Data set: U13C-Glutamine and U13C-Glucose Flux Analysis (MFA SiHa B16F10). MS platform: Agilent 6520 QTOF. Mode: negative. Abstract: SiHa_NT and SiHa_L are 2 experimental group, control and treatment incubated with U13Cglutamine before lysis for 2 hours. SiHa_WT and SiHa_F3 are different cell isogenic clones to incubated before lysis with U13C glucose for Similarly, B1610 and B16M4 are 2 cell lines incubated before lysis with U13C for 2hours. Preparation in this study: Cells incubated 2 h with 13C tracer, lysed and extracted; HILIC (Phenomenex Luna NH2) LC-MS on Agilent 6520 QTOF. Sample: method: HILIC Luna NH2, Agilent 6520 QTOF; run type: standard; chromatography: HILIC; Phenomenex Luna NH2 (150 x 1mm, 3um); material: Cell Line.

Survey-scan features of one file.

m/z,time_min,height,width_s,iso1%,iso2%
404.236,28.58,7.9e2,14,-,-
437.969,28.58,7.6e2,49,-,-
416.264,28.60,1.5e3,11,-,-
264.009,28.60,1.4e3,7,-,-
293.177,28.60,1.1e3,34,-,-
519.102,28.60,8.5e2,62,-,-
276.105,28.60,7.1e2,13,-,-
368.247,28.61,1.1e3,28,-,-
539.148,28.61,1.1e3,7,-,-
448.264,28.61,9.6e2,17,-,-
438.966,28.61,8.7e2,18,-,-
555.200,28.61,7.6e2,15,-,-
259.918,28.61,7.3e2,5,-,-
573.189,28.61,7.0e2,14,-,-
705.991,28.63,1.5e3,47,-,-
416.267,28.63,1.2e3,56,-,-
461.290,28.63,1.1e3,22,-,-
719.190,28.63,1.0e3,7,-,-
414.253,28.63,9.1e2,19,-,-
407.159,28.63,8.9e2,17,-,-
793.316,28.63,7.1e2,8,-,-
152.931,28.65,8.9e2,62,-,-
291.101,28.65,8.3e2,7,-,-
209.931,28.65,7.7e2,9,-,-
417.264,28.65,7.3e2,10,-,-
120.037,28.66,1.2e3,27,-,-
612.786,28.66,8.5e2,18,-,-
407.260,28.68,1.3e3,37,41,-
150.934,28.68,1.3e3,41,-,-
173.077,28.68,1.2e3,146,-,-
416.871,28.68,1.0e3,43,-,-
554.198,28.70,1.0e3,34,-,-
313.255,28.70,1.0e3,21,-,-
445.235,28.70,9.4e2,21,-,-
457.281,28.70,7.1e2,12,-,-
264.007,28.71,1.6e3,123,-,-
249.033,28.71,1.1e3,17,-,-
325.027,28.73,1.2e3,42,-,-
413.826,28.73,1.1e3,9,-,-
662.215,28.75,9.5e2,23,-,-
